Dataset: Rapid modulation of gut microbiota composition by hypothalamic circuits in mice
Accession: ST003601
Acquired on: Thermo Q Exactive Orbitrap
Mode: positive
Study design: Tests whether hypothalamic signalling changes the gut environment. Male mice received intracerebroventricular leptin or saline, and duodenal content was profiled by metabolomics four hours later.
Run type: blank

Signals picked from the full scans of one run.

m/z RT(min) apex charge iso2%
79.990 15.00 5.6e5 1 -
84.057 15.00 4.8e5 - -
83.060 15.05 5.1e7 1 -
88.076 15.05 9.9e5 - -
141.113 15.05 7.4e5 - -
67.042 15.05 3.7e5 - -
96.064 15.05 3.7e5 - -
81.045 15.10 1.6e7 - -
74.096 15.21 4.0e6 - -
84.064 15.27 2.3e6 - -
130.159 15.27 1.3e6 - -
82.048 15.27 7.2e5 - -
84.057 15.32 3.9e5 - -
81.045 15.53 1.5e7 - -
74.096 15.53 4.8e6 - -
60.081 15.53 3.3e5 - -
105.042 15.59 3.2e6 - -
130.159 15.59 1.2e6 - -
67.042 15.59 3.4e5 - -
96.064 15.59 3.3e5 - -
84.064 15.64 2.3e6 - -
64.016 15.69 2.6e6 - -
74.096 15.75 4.0e6 - -
83.060 15.80 4.5e7 1 -
74.097 15.80 4.2e6 - -
83.063 15.85 3.5e5 - -
146.980 15.91 1.9e6 - -
82.048 15.96 7.1e5 - -
141.113 15.96 6.2e5 - -
130.086 15.96 6.0e5 - -
79.029 15.96 5.3e5 - -
108.068 15.96 4.0e5 - -
88.076 16.02 1.0e6 - -
74.096 16.18 5.0e6 - -
82.048 16.18 6.8e5 - -
84.064 16.23 2.2e6 - -
88.076 16.23 1.1e6 - -
79.990 16.23 4.9e5 - -
94.053 16.23 3.9e5 - -
84.057 16.23 3.8e5 - -
74.096 16.39 5.3e6 - -
83.060 16.44 4.2e7 - -
74.097 16.50 4.9e6 - -
81.045 16.55 1.0e7 - -
64.016 16.66 2.6e6 - -
81.045 16.71 1.4e7 - -
74.096 16.71 5.0e6 - -
79.029 16.71 4.9e5 - -
88.076 16.77 1.0e6 - -
94.053 16.77 3.8e5 - -
83.058 16.82 3.6e5 - -
64.016 16.88 3.1e6 - -
141.113 16.88 5.9e5 - -
79.990 16.88 4.7e5 - -
60.081 16.88 3.6e5 - -
94.053 16.93 3.9e5 - -
83.060 17.04 4.8e7 1 -
100.076 17.09 4.0e6 - -
84.057 17.09 3.9e5 - -
81.045 17.14 1.3e7 1 1
83.060 17.20 4.0e7 - -
81.045 17.25 1.4e7 - -
74.096 17.25 5.0e6 - -
90.091 17.25 4.1e5 - -
88.076 17.52 1.1e6 - -
74.096 17.73 4.8e6 - -
105.042 17.73 2.8e6 - -
64.016 17.79 2.7e6 - -
88.076 17.79 1.2e6 - -
74.096 17.84 5.5e6 - -
105.042 17.95 2.4e6 - -
141.113 18.06 5.1e5 - -
83.060 18.27 4.4e7 1 -
105.042 18.27 2.7e6 - -
79.990 18.27 5.2e5 - -
79.029 18.27 4.5e5 - -
81.045 18.33 1.3e7 1 -
76.076 18.33 5.2e5 - -
89.071 18.33 3.8e5 - -
60.081 18.33 3.8e5 - -
64.016 18.38 2.8e6 - -
84.057 18.49 3.5e5 - -
83.060 18.54 4.1e7 - -
81.045 18.76 1.2e7 - -
141.113 18.76 5.1e5 - -
84.057 18.76 3.5e5 - -
100.076 18.97 4.5e6 1 -
82.048 18.97 5.6e5 - -
83.060 19.03 4.2e7 1 -
79.990 19.03 4.9e5 - -
74.096 19.08 5.3e6 - -
64.016 19.13 2.3e6 - -
74.096 19.29 5.8e6 - -
130.159 19.29 1.6e6 - -
60.081 19.29 3.7e5 - -
144.982 19.45 1.9e7 1 46
127.087 19.45 1.1e6 - -
141.102 19.45 9.3e5 - -
90.091 19.45 9.2e5 - -
76.076 19.45 7.1e5 - -
103.955 19.45 7.0e5 - -
157.097 19.45 6.3e5 - -
113.071 19.45 6.1e5 1 -
131.081 19.45 6.0e5 - -
120.102 19.45 5.9e5 - -
171.113 19.45 5.2e5 - -
87.055 19.45 5.1e5 - -
75.055 19.45 4.8e5 - -
89.071 19.45 4.7e5 - -
129.102 19.45 4.5e5 - -
115.087 19.45 4.4e5 - -
104.107 19.45 4.2e5 - -
155.118 19.45 4.0e5 - -
103.087 19.45 3.8e5 - -
117.102 19.45 3.6e5 - -
128.082 19.45 3.3e5 - -
83.060 19.51 4.4e7 - -
81.045 19.51 1.2e7 - -
64.016 19.51 2.5e6 - -
141.113 19.51 4.5e5 - -
84.057 19.51 4.1e5 - -
74.096 19.89 5.4e6 - -
60.081 20.05 3.4e5 - -
81.045 20.10 1.2e7 - -
74.096 20.10 5.1e6 - -
100.076 20.10 4.0e6 - -
84.064 20.10 2.1e6 - -
88.076 20.10 1.1e6 - -
171.149 20.10 6.5e5 - -
79.990 20.10 4.6e5 - -
141.113 20.10 4.2e5 - -
83.060 20.16 4.1e7 1 -
81.045 20.37 1.2e7 1 -
100.076 20.37 4.0e6 - -
84.064 20.48 1.9e6 - -
74.096 20.53 5.0e6 - -
64.016 20.53 2.2e6 - -
60.081 20.58 3.5e5 - -
79.990 20.80 4.0e5 - -
74.096 20.91 4.6e6 - -
83.060 20.96 4.1e7 1 -
105.042 20.96 2.3e6 - -
82.048 20.96 5.7e5 - -
84.057 20.96 3.4e5 - -
94.053 20.96 3.4e5 - -
81.045 21.17 1.0e7 - -
84.064 21.17 1.7e6 - -
100.076 21.23 3.7e6 - -
81.045 21.28 1.2e7 - -
74.096 21.28 4.8e6 - -
88.076 21.28 1.1e6 - -
141.113 21.28 4.3e5 - -
83.060 21.49 3.0e7 - -
82.048 21.76 5.4e5 - -
84.057 21.76 3.7e5 - -
60.081 21.76 3.3e5 - -
83.060 21.82 4.2e7 1 -
100.076 21.82 3.6e6 - -
79.990 21.82 4.7e5 - -
105.042 21.98 2.5e6 - -
74.096 22.03 4.6e6 - -
83.060 22.08 4.3e7 1 -
64.016 22.08 2.3e6 - -
148.993 22.08 5.5e5 - -
79.990 22.08 4.9e5 - -
83.060 22.19 3.7e7 1 -
100.076 22.19 3.5e6 - -
88.076 22.19 1.1e6 - -
82.048 22.19 5.5e5 - -
141.113 22.19 4.3e5 - -
192.944 22.19 3.6e5 - -
94.053 22.19 3.3e5 - -
107.967 22.40 1.2e6 - -
84.057 22.40 3.4e5 - -
84.064 22.56 2.1e6 - -
84.057 22.56 3.5e5 - -
95.060 22.62 3.7e6 - -
79.990 22.62 4.4e5 - -
81.045 22.73 1.2e7 - -
88.076 22.73 9.8e5 - -
83.060 22.78 4.1e7 - -
84.057 22.78 3.4e5 - -
82.048 22.99 5.5e5 - -
141.113 22.99 4.3e5 - -
79.990 23.05 4.0e5 - -
81.045 23.16 1.1e7 - -
105.042 23.37 2.3e6 - -
84.064 23.37 2.0e6 - -
82.048 23.37 5.9e5 - -
144.982 23.42 3.2e6 - -
146.980 23.42 1.4e6 - -
130.159 23.42 1.4e6 - -
84.057 23.42 3.3e5 - -
105.042 23.58 2.4e6 - -
64.016 23.58 2.3e6 - -
84.057 23.58 3.5e5 - -
83.060 23.75 4.1e7 - -
74.096 23.75 4.5e6 - -
81.045 23.86 1.1e7 - -
139.988 23.86 6.9e5 1 -
184.985 23.91 2.1e6 1 38
199.001 23.91 9.3e5 1 -
84.057 23.96 3.8e5 - -
226.012 24.02 8.2e5 1 39
201.976 24.02 4.1e5 - -
181.014 24.02 3.6e5 1 37
83.060 24.07 4.5e7 - -
100.076 24.07 4.4e6 - -
144.982 24.07 3.2e6 - -
79.990 24.07 4.8e5 - -
141.113 24.07 4.1e5 - -
200.997 24.07 3.8e5 1 13
94.053 24.07 3.6e5 - -
105.042 24.23 2.4e6 - -
84.064 24.29 2.2e6 - -
74.096 24.34 5.7e6 - -
82.048 24.34 6.0e5 - -
130.159 24.40 1.7e6 - -
88.076 24.40 1.2e6 - -
74.060 24.40 5.5e5 - -
79.990 24.40 4.5e5 - -
83.060 24.45 3.6e7 - -
84.057 24.50 3.8e5 - -
95.060 24.61 4.8e6 1 -
105.042 24.61 2.3e6 - -
88.076 24.61 1.1e6 - -
83.060 24.66 4.5e7 - -
81.045 24.66 1.3e7 - -
74.096 24.66 5.2e6 - -
60.081 24.66 3.4e5 - -
74.096 24.77 5.0e6 - -
83.063 24.82 3.4e5 - -
83.060 24.93 4.3e7 1 -
64.016 24.93 1.4e6 - -
81.045 25.04 1.1e7 - -
81.045 25.20 1.4e7 - -
144.982 25.20 4.1e6 - -
100.076 25.20 2.9e6 - -
84.064 25.20 2.3e6 - -
146.980 25.20 1.8e6 - -
79.029 25.20 4.8e5 - -
79.990 25.20 4.2e5 - -
94.053 25.20 3.7e5 - -
141.113 25.20 3.3e5 - -
105.042 25.25 2.3e6 - -
64.016 25.31 1.8e6 - -
105.042 25.41 2.7e6 - -
64.016 25.41 2.3e6 - -
74.060 25.41 5.0e5 - -
79.990 25.41 4.4e5 - -
60.081 25.41 4.3e5 1 -
84.057 25.41 4.2e5 - -
81.045 25.47 1.5e7 1 -
74.096 25.47 5.3e6 - -
88.076 25.47 1.2e6 - -
108.068 25.47 3.7e5 - -
100.076 25.52 2.7e6 - -
74.096 25.58 4.9e6 - -
81.045 25.79 1.5e7 - -
88.076 25.79 1.1e6 1 -
141.113 25.84 4.2e5 - -
81.045 25.90 1.5e7 1 1
60.081 25.90 3.3e5 - -
88.076 25.95 1.1e6 1 -
83.060 26.01 5.0e7 1 -
105.042 26.01 2.6e6 - -
74.096 26.11 5.0e6 1 -
83.060 26.22 4.5e7 - -
81.045 26.33 1.6e7 - -
74.096 26.33 6.9e6 1 -
105.042 26.33 2.4e6 - -
88.076 26.33 1.2e6 - -
79.990 26.33 4.0e5 - -
95.060 26.38 6.7e6 - -
108.068 26.49 5.1e5 - -
79.029 26.54 5.4e5 - -
83.060 26.59 5.4e7 1 -
105.042 26.65 2.7e6 - -
64.016 26.65 2.5e6 - -
108.068 26.75 5.2e5 - -
94.053 26.75 5.0e5 - -
64.016 26.86 1.9e6 - -
83.060 26.92 5.9e7 1 -
146.980 26.92 1.7e6 - -
88.076 26.92 8.8e5 - -
148.993 26.92 5.3e5 - -
84.057 26.92 5.0e5 - -
107.967 26.97 1.1e6 - -
79.029 26.97 6.1e5 - -
141.113 26.97 3.4e5 - -
94.053 27.02 4.5e5 - -
96.064 27.02 4.4e5 - -
74.060 27.02 3.7e5 - -
88.039 27.02 3.6e5 1 -
81.045 27.08 1.7e7 - -
108.068 27.24 5.5e5 - -
105.042 27.35 2.0e6 - -
79.029 27.35 6.0e5 - -
67.042 27.35 3.8e5 - -
81.045 27.40 1.8e7 - -
95.060 27.40 7.7e6 - -
74.096 27.40 6.0e6 - -
64.016 27.46 1.6e6 - -
88.076 27.46 1.0e6 - -
94.053 27.46 5.1e5 1 -
60.081 27.46 4.7e5 - -
74.096 27.62 6.0e6 1 -
83.060 27.67 4.5e7 - -
82.048 27.72 8.3e5 - -
67.042 27.72 3.9e5 - -
74.096 27.78 6.6e6 1 -
130.159 27.78 2.8e6 1 -
64.016 27.78 1.8e6 - -
146.980 27.78 1.8e6 - -
88.076 27.78 1.1e6 - -
83.060 27.83 5.4e7 1 -
79.990 27.83 3.8e5 - -
96.064 27.94 5.2e5 - -
74.060 27.94 3.5e5 - -
83.060 27.99 4.7e7 - -
79.029 27.99 5.8e5 - -
94.053 28.04 5.5e5 - -
74.096 28.10 5.8e6 - -
67.042 28.10 4.1e5 - -
95.060 28.15 8.9e6 - -
146.980 28.15 1.6e6 - -
199.975 28.15 8.8e5 1 -
108.068 28.15 7.0e5 - -
79.029 28.15 6.2e5 - -
81.045 28.21 2.0e7 1 -
84.064 28.21 2.8e6 - -
105.042 28.21 2.1e6 - -
84.057 28.21 5.0e5 - -
105.042 28.53 1.3e6 - -
82.048 28.53 8.0e5 - -
83.060 28.64 5.4e7 - -
241.002 28.69 5.5e5 - -
108.068 28.85 7.3e5 - -
81.045 28.96 1.9e7 - -
95.060 28.96 8.6e6 1 -
88.076 28.96 6.9e5 - -
84.057 28.96 4.3e5 - -
74.096 29.01 3.2e6 - -
94.053 29.12 5.0e5 - -
74.096 29.17 2.7e6 - -
83.060 29.23 6.5e7 1 -
95.060 29.23 8.4e6 1 -
144.982 29.23 4.2e6 - -
146.980 29.23 1.7e6 - -
84.081 29.23 9.9e5 - -
82.048 29.23 8.7e5 - -
108.068 29.23 6.9e5 - -
88.039 29.23 6.4e5 - -
116.071 29.23 6.3e5 - -
84.057 29.23 5.7e5 - -
60.045 29.28 4.1e5 1 -
105.042 29.39 1.4e6 - -
64.016 29.49 1.1e6 - -
83.060 29.55 6.4e7 1 -
130.086 29.55 1.8e6 - -
108.068 29.55 6.4e5 - -
60.045 29.55 4.7e5 - -
74.096 29.66 1.8e6 - -
105.042 29.66 1.1e6 - -
116.071 29.71 7.3e5 - -
88.039 29.71 7.0e5 - -
74.096 29.77 2.1e6 - -
146.980 29.77 1.5e6 - -
95.060 29.82 7.3e6 - -
94.053 29.82 4.7e5 - -
64.016 29.98 7.3e5 - -
81.045 30.14 1.5e7 - -
116.071 30.25 8.0e5 - -
88.076 30.25 5.4e5 - -
83.060 30.31 4.9e7 - -
95.060 30.31 7.0e6 - -
130.086 30.31 2.1e6 - -
64.016 30.31 9.4e5 - -
130.159 30.31 9.2e5 - -
84.057 30.31 4.2e5 - -
94.053 30.31 4.2e5 - -
82.048 30.47 5.7e5 - -
88.039 30.52 9.4e5 - -
116.071 30.52 8.9e5 - -
83.063 30.52 3.7e5 - -
83.060 30.58 5.2e7 - -
74.096 30.58 1.8e6 - -
130.159 30.58 1.0e6 - -
84.081 30.58 7.9e5 - -
88.076 30.58 5.6e5 - -
105.042 30.63 1.1e6 - -
84.057 30.63 4.4e5 - -
82.048 30.68 6.0e5 - -
84.064 30.79 2.3e6 - -
88.039 30.79 9.2e5 - -
116.071 30.79 8.8e5 - -
94.053 30.79 4.5e5 - -
81.045 30.95 1.6e7 1 -
130.086 30.95 2.2e6 - -
130.159 30.95 1.0e6 - -
